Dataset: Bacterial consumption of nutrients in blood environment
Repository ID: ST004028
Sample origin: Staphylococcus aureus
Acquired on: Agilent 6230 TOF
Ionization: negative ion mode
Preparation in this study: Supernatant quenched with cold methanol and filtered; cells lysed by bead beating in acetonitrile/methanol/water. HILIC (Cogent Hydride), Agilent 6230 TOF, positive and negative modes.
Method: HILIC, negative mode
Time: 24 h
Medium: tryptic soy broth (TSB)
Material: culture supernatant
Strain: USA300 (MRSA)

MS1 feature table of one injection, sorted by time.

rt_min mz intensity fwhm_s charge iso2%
1.66 176.935 1.1e4 4 - -
1.66 640.218 7.5e3 7 - -
1.67 263.016 4.5e4 6 - -
1.67 396.115 4.2e4 11 - -
1.67 495.137 4.1e4 4 - -
1.67 1055.884 4.1e4 22 - -
1.67 572.991 3.2e4 7 - -
1.67 323.062 2.3e4 4 - -
1.67 345.045 2.3e4 8 - -
1.67 360.036 2.0e4 8 - -
1.67 380.041 2.0e4 8 - -
1.67 470.096 1.9e4 4 - -
1.67 497.132 1.8e4 6 - -
1.67 154.927 1.8e4 13 - -
1.67 266.972 1.4e4 4 - -
1.67 314.905 1.4e4 6 - -
1.67 241.033 1.3e4 9 - -
1.67 398.109 1.2e4 5 - -
1.67 1017.978 1.0e4 5 - -
1.67 211.066 9.8e3 6 - -
1.67 435.115 9.3e3 5 - -
1.67 837.399 9.1e3 4 - -
1.67 221.032 9.1e3 6 - -
1.67 568.175 8.9e3 5 - -
1.67 843.249 7.8e3 4 - -
1.67 873.316 6.9e3 6 - -
1.69 467.117 4.5e4 8 - -
1.69 357.006 3.8e4 6 - -
1.69 456.113 2.6e4 7 - -
1.69 558.975 2.2e4 7 - -
1.69 1057.883 1.6e4 14 - -
1.69 377.037 1.6e4 9 - -
1.69 381.058 1.3e4 6 - -
1.69 959.982 1.2e4 20 - -
1.69 569.170 9.5e3 5 - -
1.69 692.951 9.2e3 4 - -
1.69 524.136 7.5e3 5 - -
1.69 688.185 7.4e3 4 - -
1.69 594.980 7.3e3 5 - -
1.71 442.099 2.9e4 7 - -
1.71 475.014 2.2e4 8 - -
1.71 703.229 2.0e4 7 1 -
1.71 719.082 1.8e4 5 - -
1.71 460.998 1.6e4 8 - -
1.71 685.299 1.5e4 5 - -
1.71 717.240 1.5e4 7 - -
1.71 394.057 1.2e4 5 - -
1.71 705.065 1.1e4 4 - -
1.71 489.145 1.0e4 4 - -
1.71 733.098 1.0e4 5 - -
1.71 839.041 9.3e3 4 - -
1.71 294.995 8.1e3 7 - -
1.71 699.303 7.1e3 4 - -
1.71 580.958 6.0e3 4 - -
1.72 331.032 2.5e4 8 - -
1.72 155.864 2.2e4 15 - -
1.72 209.807 2.0e4 12 - -
1.72 600.247 1.8e4 11 - -
1.72 621.106 1.8e4 5 - -
1.72 363.022 1.8e4 12 - -
1.72 207.811 1.5e4 11 - -
1.72 211.804 1.1e4 12 - -
1.72 635.123 1.1e4 5 - -
1.72 520.159 9.9e3 6 - -
1.72 481.156 9.5e3 16 - -
1.72 319.039 9.3e3 6 - -
1.72 741.062 9.1e3 4 - -
1.72 607.092 9.0e3 4 - -
1.72 436.141 8.5e3 4 - -
1.72 354.081 7.8e3 4 - -
1.72 506.139 7.8e3 5 - -
1.74 231.097 3.2e4 8 - -
1.74 153.868 3.1e4 14 - -
1.74 335.040 2.9e4 4 - -
1.74 715.278 2.0e4 9 1 -
1.74 349.120 1.8e4 5 - -
1.74 523.131 1.4e4 5 - -
1.74 423.128 1.4e4 8 - -
1.74 630.191 1.3e4 4 - -
1.74 316.040 1.3e4 11 - -
1.74 537.142 1.2e4 5 - -
1.74 597.285 1.2e4 9 1 -
1.74 193.068 1.1e4 7 - -
1.74 324.096 7.8e3 5 - -
1.76 437.141 3.3e4 6 - -
1.76 475.167 1.3e4 5 - -
1.76 383.129 1.2e4 6 - -
1.76 549.185 1.2e4 4 - -
1.76 535.173 9.9e3 4 - -
1.76 303.021 9.3e3 4 - -
1.77 457.168 3.9e4 4 - -
1.77 261.104 2.9e4 5 - -
1.77 478.207 2.8e4 8 - -
1.77 431.175 2.3e4 6 - -
1.77 464.192 1.7e4 8 - -
1.77 175.837 1.6e4 8 - -
1.77 287.001 1.2e4 12 - -
1.77 346.110 1.1e4 8 - -
1.77 610.186 7.3e3 4 - -
1.79 508.213 4.0e4 5 - -
1.79 201.801 2.6e4 7 - -
1.79 187.018 2.0e4 8 - -
1.79 298.139 2.0e4 6 - -
1.79 484.208 1.9e4 5 - -
1.79 419.167 1.9e4 7 - -
1.79 504.215 1.4e4 5 - -
1.79 193.814 1.3e4 7 - -
1.79 96.922 1.1e4 6 - -
1.79 84.976 1.0e4 13 - -
1.79 306.919 6.7e3 6 - -
1.81 173.055 3.6e4 6 - -
1.81 1053.871 2.8e4 15 - -
1.81 322.098 2.5e4 5 - -
1.81 374.147 2.2e4 7 - -
1.81 290.087 2.2e4 6 - -
1.81 160.841 2.2e4 15 - -
1.81 796.312 1.9e4 6 - -
1.81 337.112 1.9e4 6 - -
1.81 449.176 1.8e4 7 - -
1.81 462.026 1.1e4 6 - -
1.82 94.980 3.6e4 3 - -
1.84 900.287 4.3e4 4 1 -
1.84 486.087 4.1e4 3 - -
1.84 222.968 3.8e4 5 - -
1.84 935.339 3.4e4 5 1 -
1.84 192.956 3.4e4 3 - -
1.84 475.015 2.9e4 6 - -
1.84 844.240 2.7e4 3 - -
1.84 953.350 1.7e4 4 - -
1.84 336.049 1.3e4 10 - -
1.84 882.279 1.1e4 5 - -
1.84 333.028 1.0e4 5 - -
1.84 539.175 7.5e3 8 - -
1.86 377.013 4.2e4 6 - -
1.86 759.224 3.2e4 4 - -
1.86 315.058 3.0e4 5 - -
1.86 686.174 2.4e4 5 - -
1.86 555.168 2.2e4 8 - -
1.86 363.031 2.1e4 9 - -
1.86 599.126 2.0e4 8 - -
1.86 1059.983 1.8e4 5 - -
1.86 856.227 1.6e4 6 1 -
1.86 494.094 9.3e3 4 - -
1.86 1022.368 7.6e3 11 - -
1.87 362.929 3.9e4 16 - -
1.87 484.099 3.8e4 6 - -
1.87 263.017 3.7e4 9 - -
1.87 992.266 3.6e4 6 1 -
1.87 360.033 3.5e4 9 - -
1.87 698.227 2.8e4 5 1 -
1.87 115.920 2.7e4 11 - -
1.87 1065.926 2.5e4 11 1 -
1.87 359.006 2.0e4 7 - -
1.87 568.165 2.0e4 10 - -
1.87 316.035 1.9e4 8 - -
1.87 487.125 1.9e4 6 1 -
1.87 239.982 1.9e4 14 - -
1.87 541.154 1.9e4 12 - -
1.87 1090.244 1.6e4 6 1 -
1.87 133.923 1.5e4 11 - -
1.87 444.091 1.4e4 7 - -
1.87 670.173 1.4e4 7 - -
1.87 664.253 1.3e4 5 - -
1.87 436.147 1.3e4 8 - -
1.87 474.102 1.2e4 4 - -
1.87 613.142 1.1e4 4 - -
1.87 271.033 1.0e4 5 - -
1.87 538.185 1.0e4 4 - -
1.87 193.026 8.8e3 13 - -
1.87 1112.224 8.6e3 4 - -
1.87 505.246 8.2e3 6 - -
1.87 476.106 8.2e3 4 - -
1.87 594.187 8.1e3 9 - -
1.87 601.253 7.9e3 7 - -
1.87 362.027 7.6e3 12 - -
1.89 375.010 4.4e4 7 - -
1.89 442.096 2.7e4 4 - -
1.89 501.138 2.0e4 10 - -
1.89 407.129 1.6e4 8 - -
1.89 210.032 1.2e4 13 - -
1.89 658.174 1.2e4 8 - -
1.89 566.216 1.1e4 4 - -
1.89 491.230 8.2e3 7 - -
1.89 363.102 6.6e3 7 - -
1.89 414.087 6.2e3 6 - -
1.89 514.119 5.2e3 9 - -
1.91 525.145 2.5e4 4 - -
1.91 142.928 1.8e4 12 - -
1.91 544.994 1.7e4 9 - -
1.91 375.111 1.1e4 8 - -
1.91 1158.988 8.0e3 14 - -
1.91 130.929 7.1e3 10 - -
1.91 460.098 6.9e3 10 - -
1.91 141.923 5.8e3 13 - -
1.92 409.145 4.1e4 12 1 -
1.92 238.986 2.6e4 11 - -
1.92 283.032 2.5e4 9 - -
1.92 459.171 2.5e4 6 - -
1.92 565.189 2.2e4 8 - -
1.92 399.080 2.1e4 8 1 -
